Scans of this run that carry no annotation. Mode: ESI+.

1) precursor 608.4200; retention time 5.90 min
{135.1167, 30}, {195.1384, 28}, {215.1791, 41}, {221.1564, 21}, {235.1656, 24}, {247.1664, 30}, {275.2016, 27}, {339.2681, 56}, {357.2782, 999}, {358.2834, 259}, {359.2825, 40}, {403.2622, 34}, {431.2450, 124}, {432.2475, 59}, {449.2592, 225}, {450.2590, 69}, {467.2677, 140}, {468.2695, 46}, {608.4208, 32}

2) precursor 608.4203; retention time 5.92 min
{135.1169, 25}, {149.1324, 32}, {175.1470, 20}, {215.1798, 30}, {243.2091, 25}, {339.2676, 53}, {357.2790, 999}, {358.2836, 290}, {359.2876, 54}, {403.2696, 29}, {403.7720, 26}, {412.2707, 58}, {421.2764, 24}, {431.2476, 124}, {432.2475, 47}, {449.2578, 213}, {450.2565, 20}, {450.2750, 23}, {467.2661, 131}, {468.2735, 36}

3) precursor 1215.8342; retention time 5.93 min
{431.2570, 60}, {437.2634, 85}, {823.5400, 999}, {824.5435, 556}, {825.5463, 152}, {826.5493, 30}, {829.5551, 132}, {830.5578, 30}

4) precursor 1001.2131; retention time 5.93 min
{357.2795, 117}, {358.2852, 39}, {412.7888, 24}, {599.4128, 30}, {599.9205, 37}, {608.4185, 999}, {608.9207, 761}, {609.4240, 297}, {609.9279, 106}, {610.4213, 65}, {610.9235, 22}, {823.5357, 65}, {824.5371, 45}

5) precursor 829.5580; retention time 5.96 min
{357.2864, 36}, {415.2819, 100}, {437.1953, 247}, {437.2634, 999}, {438.1992, 71}, {438.2656, 250}, {439.1916, 27}, {439.2715, 22}, {455.2737, 25}, {601.4136, 26}, {757.5037, 38}, {758.5154, 26}, {829.5631, 39}

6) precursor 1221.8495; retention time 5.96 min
{435.2467, 20}, {437.0207, 21}, {437.2638, 707}, {438.2678, 168}, {439.2723, 22}, {628.4193, 23}, {758.5248, 21}, {809.5566, 26}, {812.5583, 21}, {823.5352, 76}, {824.5397, 264}, {825.5416, 155}, {826.5513, 67}, {827.5350, 54}, {828.5518, 29}, {829.4346, 31}, {829.5552, 999}, {830.5615, 517}, {831.5616, 213}, {832.5492, 21}

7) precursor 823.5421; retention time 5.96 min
{123.9764, 78}, {357.2767, 63}, {415.2854, 47}, {416.2963, 71}, {431.2593, 194}, {432.2462, 51}, {432.2840, 68}, {433.2640, 37}, {434.3008, 35}, {437.1896, 72}, {437.2561, 169}, {449.2609, 187}, {450.2708, 82}, {467.2684, 143}, {592.8871, 51}, {627.3876, 113}, {627.8492, 37}, {627.8967, 150}, {628.4198, 49}, {629.4059, 37}, {804.8549, 49}, {823.5438, 999}

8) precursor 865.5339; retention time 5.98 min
{80.9479, 124}, {357.2910, 46}, {393.1876, 44}, {437.2634, 225}, {438.2734, 47}, {468.8940, 47}, {473.2413, 999}, {474.2413, 113}, {475.2358, 353}, {476.2419, 88}, {522.2745, 46}, {543.2560, 54}, {549.1874, 54}, {561.1505, 45}, {621.2192, 54}, {657.0176, 41}, {664.3292, 46}, {700.2086, 55}, {760.1591, 41}, {827.5112, 46}, {850.9944, 42}, {862.4973, 53}

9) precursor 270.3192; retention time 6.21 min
{102.0916, 75}, {102.1254, 131}, {108.0434, 127}, {133.0594, 79}, {144.9812, 90}, {147.1086, 71}, {156.1004, 79}, {186.2226, 517}, {187.2236, 100}, {204.0464, 127}, {211.0191, 79}, {241.1154, 48}, {270.3162, 999}

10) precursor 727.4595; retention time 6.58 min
{140.0669, 62}, {194.1264, 59}, {201.9431, 69}, {226.9604, 45}, {320.8605, 115}, {336.9426, 69}, {355.1303, 54}, {378.9227, 56}, {388.8470, 59}, {391.1944, 70}, {437.1877, 58}, {457.8386, 113}, {484.2649, 66}, {526.8572, 61}, {590.3314, 61}, {608.9384, 77}, {657.3023, 46}, {669.0566, 48}, {682.9792, 88}, {713.3288, 51}, {723.5094, 51}, {727.4640, 999}

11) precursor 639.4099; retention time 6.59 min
{128.9517, 28}, {174.9521, 35}, {191.0302, 46}, {200.9553, 60}, {226.9543, 65}, {294.0550, 31}, {308.8997, 29}, {310.9267, 36}, {344.1321, 34}, {345.2281, 33}, {368.9890, 29}, {378.8207, 35}, {389.1716, 35}, {427.2783, 34}, {437.2726, 87}, {454.1623, 31}, {456.8312, 37}, {526.7806, 29}, {568.8973, 34}, {579.2764, 39}, {637.3618, 32}, {639.4097, 999}

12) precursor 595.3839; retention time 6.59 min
{90.9764, 36}, {128.9542, 38}, {155.0683, 39}, {158.9700, 44}, {200.9518, 88}, {228.2280, 58}, {232.0847, 43}, {252.8733, 92}, {253.8790, 109}, {259.9157, 37}, {285.0050, 42}, {286.8907, 40}, {302.1329, 42}, {320.8358, 40}, {320.8624, 36}, {348.1602, 36}, {355.2690, 40}, {359.2132, 56}, {388.9402, 40}, {592.3283, 41}, {593.8500, 57}, {595.3829, 999}

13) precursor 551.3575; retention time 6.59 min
{84.0533, 70}, {156.0794, 52}, {169.0795, 43}, {196.0719, 68}, {200.9644, 44}, {208.9999, 71}, {231.0913, 62}, {239.1615, 73}, {254.9763, 49}, {281.1231, 49}, {298.3458, 46}, {303.1442, 59}, {345.2376, 125}, {395.2410, 56}, {437.2796, 85}, {438.2641, 65}, {479.2679, 67}, {515.3553, 44}, {547.1888, 71}, {549.1600, 43}, {549.3369, 44}, {551.3539, 999}

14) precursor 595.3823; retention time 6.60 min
{90.9757, 101}, {120.9888, 49}, {123.0420, 47}, {158.9678, 54}, {184.8899, 78}, {214.1118, 39}, {225.0490, 53}, {226.9528, 134}, {252.8692, 95}, {253.8832, 64}, {257.9294, 33}, {275.1614, 43}, {290.0123, 35}, {295.0474, 35}, {312.3250, 119}, {377.2414, 57}, {476.9954, 34}, {547.5753, 40}, {557.3842, 39}, {592.3477, 58}, {593.4439, 42}, {595.3807, 999}

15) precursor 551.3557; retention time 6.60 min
{90.9738, 42}, {96.0490, 38}, {128.9536, 37}, {133.0866, 45}, {181.1277, 50}, {184.8878, 97}, {190.0075, 46}, {196.0654, 40}, {199.0938, 38}, {268.2737, 47}, {287.1510, 37}, {347.0604, 50}, {378.9228, 55}, {415.2801, 43}, {437.2649, 72}, {438.2806, 45}, {465.2405, 113}, {498.2490, 54}, {548.2191, 39}, {548.3349, 79}, {548.4943, 83}, {551.3542, 999}

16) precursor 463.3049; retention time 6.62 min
{91.0534, 61}, {126.0532, 101}, {171.0617, 84}, {190.1007, 78}, {272.1099, 67}, {278.9864, 44}, {290.1363, 74}, {302.8640, 90}, {309.0740, 76}, {347.8033, 72}, {389.2393, 53}, {405.2530, 76}, {429.2711, 46}, {434.4943, 72}, {463.3031, 999}

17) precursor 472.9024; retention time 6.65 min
{90.9740, 500}, {132.9884, 620}, {158.9669, 947}, {184.8922, 792}, {190.0993, 982}, {195.0790, 551}, {200.9506, 999}, {210.0532, 775}, {239.0750, 999}, {252.8740, 482}, {277.1451, 448}, {398.2599, 465}, {403.1587, 344}, {407.2097, 551}, {470.2998, 568}, {471.3347, 430}, {471.3867, 723}

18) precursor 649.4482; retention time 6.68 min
{83.0605, 46}, {155.1015, 39}, {174.9354, 44}, {200.9478, 39}, {221.9200, 44}, {226.9537, 43}, {229.0435, 54}, {232.1515, 44}, {240.9804, 44}, {242.9418, 71}, {311.1797, 59}, {321.8138, 39}, {378.2378, 60}, {387.1742, 44}, {406.1317, 48}, {425.7693, 38}, {430.8350, 46}, {437.2679, 67}, {538.0923, 40}, {563.3785, 52}, {588.5516, 42}, {649.4530, 999}

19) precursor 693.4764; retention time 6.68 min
{85.0968, 57}, {133.0847, 51}, {158.9599, 88}, {161.1328, 57}, {176.0720, 76}, {200.9368, 48}, {216.9447, 74}, {221.1104, 51}, {226.9507, 390}, {327.1031, 67}, {330.8504, 54}, {352.8981, 73}, {446.8204, 49}, {488.7773, 61}, {490.3049, 52}, {543.3903, 58}, {579.3491, 56}, {588.9290, 65}, {617.3046, 66}, {673.5005, 63}, {691.4831, 49}, {693.4783, 999}

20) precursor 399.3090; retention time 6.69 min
{122.0353, 119}, {139.0028, 109}, {150.0547, 88}, {156.9991, 49}, {213.0580, 60}, {399.3080, 999}

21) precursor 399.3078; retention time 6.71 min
{114.0922, 77}, {128.9474, 50}, {129.0145, 109}, {130.0237, 50}, {139.0006, 61}, {141.0515, 59}, {163.0794, 52}, {182.8961, 52}, {190.9105, 72}, {262.8643, 88}, {308.1118, 43}, {309.1677, 43}, {311.3053, 79}, {332.1932, 68}, {351.0886, 68}, {368.1476, 115}, {399.3109, 999}

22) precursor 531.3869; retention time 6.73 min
{101.0221, 117}, {128.9528, 63}, {135.0027, 138}, {161.0176, 52}, {167.0849, 84}, {184.8894, 138}, {189.0445, 86}, {200.9575, 77}, {226.9456, 59}, {263.8684, 94}, {288.8595, 71}, {296.9857, 88}, {317.1769, 65}, {321.8680, 50}, {336.2316, 77}, {352.8335, 65}, {393.3232, 71}, {403.1421, 63}, {496.3370, 144}, {515.2513, 59}, {529.3455, 90}, {531.3917, 999}

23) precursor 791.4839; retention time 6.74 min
{112.1225, 67}, {121.0235, 60}, {158.9656, 57}, {177.0509, 76}, {185.8927, 58}, {224.8877, 78}, {226.9515, 192}, {252.1252, 76}, {308.9323, 58}, {315.1912, 60}, {325.2350, 63}, {354.0502, 78}, {397.4766, 108}, {454.2522, 57}, {543.9146, 84}, {566.7285, 60}, {620.2672, 60}, {624.9639, 57}, {654.9393, 55}, {659.3483, 57}, {678.1432, 55}, {791.4896, 999}

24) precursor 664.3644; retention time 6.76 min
{128.9487, 38}, {158.9637, 54}, {169.1302, 57}, {200.9516, 86}, {226.9510, 168}, {252.8759, 71}, {281.0731, 39}, {311.2909, 130}, {312.0738, 43}, {320.8426, 60}, {321.9045, 47}, {326.9153, 39}, {347.7843, 52}, {524.2315, 47}, {546.3030, 109}, {547.2988, 74}, {602.4879, 39}, {603.3525, 40}, {610.2955, 52}, {622.3724, 44}, {661.4973, 66}, {664.3680, 999}

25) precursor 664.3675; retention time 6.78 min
{128.9483, 31}, {200.9548, 78}, {212.1036, 36}, {226.9503, 60}, {275.0876, 47}, {311.2998, 45}, {320.8751, 35}, {382.8000, 32}, {383.2330, 42}, {388.8548, 48}, {391.2087, 41}, {437.7694, 32}, {459.1680, 33}, {462.2331, 35}, {495.2548, 44}, {516.2275, 44}, {547.3040, 59}, {599.2945, 38}, {601.5144, 34}, {609.3016, 52}, {661.3834, 60}, {664.3677, 999}

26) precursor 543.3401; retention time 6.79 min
{91.9801, 26}, {185.8912, 24}, {200.9531, 134}, {205.0432, 22}, {226.8750, 44}, {252.8749, 47}, {256.2604, 34}, {275.2829, 25}, {284.2992, 29}, {294.8645, 41}, {351.1704, 31}, {407.2411, 999}, {408.2422, 215}, {409.2668, 21}, {420.2412, 23}, {474.2964, 25}, {476.2988, 275}, {477.3017, 65}, {478.3086, 28}, {487.2810, 44}, {540.5283, 50}, {543.3404, 517}

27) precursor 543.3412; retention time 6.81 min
{200.9507, 200}, {202.9562, 38}, {252.8755, 37}, {256.2622, 33}, {283.2562, 34}, {284.3017, 29}, {311.2937, 83}, {313.3027, 36}, {321.1852, 46}, {336.9238, 38}, {407.2419, 999}, {408.2393, 133}, {409.2487, 93}, {474.2835, 52}, {475.2784, 32}, {476.3007, 237}, {477.3038, 69}, {478.3060, 29}, {540.5341, 42}, {541.3383, 33}, {541.5416, 69}, {543.3410, 405}

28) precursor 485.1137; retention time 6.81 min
{125.0962, 543}, {128.9513, 666}, {137.0527, 701}, {140.0661, 684}, {140.9626, 789}, {165.0956, 578}, {173.1299, 561}, {208.0370, 614}, {213.0159, 508}, {226.9487, 438}, {228.2349, 578}, {242.8494, 684}, {283.2689, 456}, {284.8113, 403}, {305.1565, 578}, {305.2466, 701}, {315.2599, 666}, {343.2253, 596}, {383.2165, 456}, {419.1409, 526}, {437.2557, 543}, {483.2130, 999}

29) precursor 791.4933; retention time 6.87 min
{184.8966, 54}, {196.1055, 48}, {200.9516, 75}, {216.9250, 50}, {252.8804, 78}, {291.1987, 41}, {320.8712, 61}, {352.8234, 51}, {362.9980, 41}, {407.0671, 40}, {453.2501, 43}, {473.8292, 44}, {490.3108, 61}, {547.2628, 40}, {585.3586, 50}, {681.1315, 45}, {726.9756, 59}, {732.9479, 40}, {735.4570, 78}, {736.4388, 39}, {788.4761, 39}, {791.4936, 999}

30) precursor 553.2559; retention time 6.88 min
{83.0588, 23}, {90.9764, 20}, {101.0696, 19}, {107.9649, 18}, {216.9193, 20}, {237.1091, 41}, {240.2328, 20}, {265.1769, 20}, {279.9094, 20}, {298.3486, 20}, {317.1345, 20}, {321.1752, 45}, {327.1145, 21}, {366.8146, 21}, {407.2509, 79}, {419.1805, 55}, {437.2596, 39}, {488.2976, 31}, {550.6230, 353}, {551.3569, 66}, {551.6284, 163}, {553.2557, 999}

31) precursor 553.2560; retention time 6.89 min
{83.0599, 62}, {90.9751, 35}, {158.9642, 32}, {209.0797, 16}, {226.9534, 16}, {241.0681, 22}, {246.1508, 18}, {254.9736, 17}, {256.2623, 32}, {264.9305, 24}, {283.2584, 16}, {285.1148, 17}, {286.0005, 17}, {346.2341, 17}, {395.2596, 23}, {407.2518, 30}, {419.1851, 123}, {488.3003, 35}, {547.7164, 17}, {550.6311, 359}, {551.6354, 188}, {553.2576, 999}

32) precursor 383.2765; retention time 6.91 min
{80.9464, 74}, {177.0513, 71}, {209.0576, 93}, {228.1053, 97}, {289.2066, 85}, {293.1570, 71}, {339.2141, 88}, {381.2431, 104}, {383.2753, 999}

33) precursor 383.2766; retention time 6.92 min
{102.0935, 59}, {120.9887, 82}, {132.0509, 67}, {147.1065, 56}, {182.8919, 56}, {184.8860, 115}, {187.0709, 86}, {204.0622, 69}, {209.0771, 38}, {216.1070, 74}, {351.0967, 40}, {381.1454, 70}, {381.1773, 40}, {381.2345, 70}, {381.3841, 56}, {383.2773, 999}

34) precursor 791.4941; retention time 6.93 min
{80.9479, 33}, {158.9637, 155}, {200.9530, 31}, {224.8861, 35}, {226.9510, 113}, {310.9264, 47}, {321.1140, 40}, {336.9263, 35}, {378.8734, 33}, {408.1845, 31}, {414.7887, 33}, {423.2636, 32}, {455.1635, 35}, {594.3441, 44}, {621.3677, 35}, {655.1894, 35}, {658.9673, 67}, {721.5098, 62}, {735.4250, 74}, {736.4301, 74}, {789.4188, 45}, {791.4933, 999}

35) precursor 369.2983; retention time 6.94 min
{84.0778, 70}, {103.0120, 64}, {109.0740, 81}, {142.9534, 81}, {173.0840, 88}, {184.8883, 211}, {235.1304, 62}, {252.8757, 118}, {262.8613, 65}, {283.2594, 76}, {290.1321, 67}, {301.0045, 72}, {367.2153, 51}, {369.2941, 999}

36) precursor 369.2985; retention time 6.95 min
{81.0672, 47}, {123.1033, 74}, {138.0444, 48}, {167.0560, 54}, {173.0805, 91}, {184.8889, 388}, {185.8875, 113}, {202.8984, 45}, {210.0567, 81}, {221.2031, 45}, {244.0262, 64}, {249.1175, 75}, {254.1108, 62}, {302.1361, 48}, {313.1378, 40}, {367.2369, 57}, {367.2800, 40}, {367.3836, 52}, {369.3000, 999}

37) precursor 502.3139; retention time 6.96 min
{83.0594, 151}, {90.9771, 999}, {128.9532, 155}, {158.9623, 774}, {171.0089, 166}, {178.0978, 162}, {184.8876, 516}, {185.8893, 358}, {198.1752, 136}, {214.9623, 166}, {226.9584, 129}, {227.9607, 206}, {251.0275, 155}, {252.8755, 719}, {276.0132, 151}, {279.1536, 140}, {320.8610, 155}, {437.2726, 240}, {454.2667, 158}, {498.5486, 151}, {500.2745, 291}, {502.3137, 804}

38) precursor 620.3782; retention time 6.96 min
{83.0585, 72}, {125.9913, 108}, {216.9205, 82}, {269.9401, 103}, {289.9448, 88}, {331.9531, 158}, {351.9641, 69}, {353.9571, 91}, {393.9668, 242}, {415.9773, 223}, {416.9716, 64}, {455.9950, 149}, {457.9886, 107}, {475.9944, 179}, {477.9876, 429}, {518.3097, 76}, {519.3195, 69}, {540.0069, 999}, {541.0122, 132}, {558.0147, 337}, {618.3582, 133}, {620.3770, 428}

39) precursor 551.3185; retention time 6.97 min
{87.0218, 34}, {90.9752, 35}, {95.0494, 40}, {144.9320, 39}, {193.1074, 33}, {265.1029, 62}, {281.0488, 33}, {345.1154, 38}, {393.1877, 59}, {395.1970, 46}, {422.2640, 31}, {439.1794, 55}, {459.3444, 46}, {459.7095, 50}, {485.1142, 31}, {489.3329, 35}, {495.2975, 52}, {520.5804, 34}, {535.4224, 45}, {548.4128, 33}, {549.3318, 48}, {551.3200, 999}

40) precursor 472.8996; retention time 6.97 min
{140.9734, 130}, {184.8887, 86}, {187.9039, 62}, {200.9525, 999}, {207.0947, 77}, {227.1318, 77}, {233.1277, 185}, {239.0260, 55}, {246.0830, 118}, {269.1192, 101}, {301.2796, 84}, {307.2329, 70}, {337.0549, 65}, {362.0203, 91}, {385.3435, 113}, {405.1619, 67}, {411.3582, 89}, {415.2508, 79}, {437.2623, 101}, {444.9632, 70}, {470.2628, 70}, {471.3294, 718}

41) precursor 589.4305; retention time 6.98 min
{125.0668, 84}, {158.9662, 195}, {166.1006, 95}, {181.0849, 92}, {184.8871, 167}, {188.0876, 86}, {200.9524, 113}, {252.8843, 319}, {252.9687, 86}, {266.1480, 107}, {277.8715, 86}, {279.1534, 563}, {280.1614, 99}, {320.8654, 140}, {385.8552, 86}, {386.9980, 93}, {407.2351, 140}, {415.2412, 109}, {451.3730, 95}, {477.2115, 90}, {586.4667, 99}, {589.4323, 999}

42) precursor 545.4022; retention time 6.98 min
{90.9776, 74}, {123.0449, 35}, {160.9686, 52}, {186.8864, 34}, {210.0815, 60}, {252.8765, 119}, {275.0453, 38}, {294.8631, 87}, {298.3484, 54}, {302.3086, 37}, {310.1478, 41}, {312.2969, 39}, {313.3032, 35}, {357.2007, 44}, {399.3276, 44}, {458.2633, 34}, {473.2679, 47}, {479.2918, 52}, {516.7996, 50}, {543.3827, 62}, {543.4951, 52}, {545.3989, 999}

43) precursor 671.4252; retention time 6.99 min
{90.9755, 71}, {128.9538, 54}, {158.9635, 64}, {200.9518, 163}, {219.1266, 28}, {222.9826, 31}, {226.9446, 34}, {233.0735, 29}, {264.9347, 38}, {279.1572, 99}, {283.2676, 36}, {310.9267, 34}, {329.0698, 27}, {337.9434, 28}, {360.2174, 303}, {361.2171, 71}, {407.2393, 300}, {408.2456, 50}, {604.3805, 36}, {615.3685, 51}, {669.4067, 33}, {671.4244, 999}

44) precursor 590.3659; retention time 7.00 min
{90.9729, 89}, {184.8902, 183}, {206.9705, 122}, {235.1307, 78}, {252.8776, 392}, {253.8714, 81}, {279.1553, 999}, {280.1545, 196}, {316.9637, 81}, {320.8607, 250}, {407.2419, 370}, {408.1979, 81}, {408.2481, 120}, {456.2548, 104}, {486.3486, 91}, {521.2999, 242}, {522.3276, 83}, {523.3095, 98}, {523.3351, 102}, {588.3723, 124}, {588.5519, 122}, {590.3652, 616}

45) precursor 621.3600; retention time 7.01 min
{125.9925, 45}, {287.9444, 35}, {289.9408, 80}, {290.9252, 42}, {311.9532, 32}, {331.9500, 58}, {352.9431, 52}, {353.9604, 37}, {393.9704, 113}, {413.9774, 65}, {415.9700, 55}, {455.9857, 153}, {457.9825, 55}, {477.9883, 192}, {519.2900, 38}, {521.3088, 45}, {522.3069, 63}, {540.0034, 420}, {541.0065, 41}, {558.0225, 135}, {565.2985, 48}, {621.3599, 999}

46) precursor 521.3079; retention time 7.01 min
{82.9417, 20}, {90.9761, 43}, {161.0176, 20}, {178.0932, 22}, {184.8875, 94}, {203.1049, 20}, {211.1891, 19}, {241.0660, 25}, {252.8744, 48}, {252.9711, 22}, {271.1259, 21}, {284.2581, 23}, {421.2671, 22}, {436.2328, 20}, {451.2716, 20}, {465.2475, 138}, {466.2488, 19}, {467.2625, 141}, {468.2790, 29}, {518.3888, 38}, {519.4022, 23}, {521.3107, 999}

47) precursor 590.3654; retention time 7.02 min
{138.0632, 129}, {151.0697, 97}, {158.9653, 148}, {167.0978, 93}, {173.0750, 91}, {184.8894, 159}, {200.9537, 231}, {235.1319, 76}, {252.8760, 350}, {266.1478, 174}, {279.1568, 999}, {280.1634, 163}, {317.8979, 79}, {330.2005, 79}, {407.2375, 151}, {435.2238, 85}, {511.8125, 79}, {521.3069, 189}, {523.3313, 121}, {587.5462, 93}, {588.3035, 85}, {590.3674, 836}

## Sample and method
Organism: Cutibacterium acnes
MS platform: maXis
Preparation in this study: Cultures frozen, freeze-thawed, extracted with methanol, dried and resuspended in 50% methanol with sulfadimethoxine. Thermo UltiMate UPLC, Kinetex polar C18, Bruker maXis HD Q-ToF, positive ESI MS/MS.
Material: bacterial culture
Time: 72 h anaerobic incubation
Extract: methanol
Method: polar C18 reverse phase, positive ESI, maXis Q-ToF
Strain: Propionibacterium acnes HL056PA1
Medium: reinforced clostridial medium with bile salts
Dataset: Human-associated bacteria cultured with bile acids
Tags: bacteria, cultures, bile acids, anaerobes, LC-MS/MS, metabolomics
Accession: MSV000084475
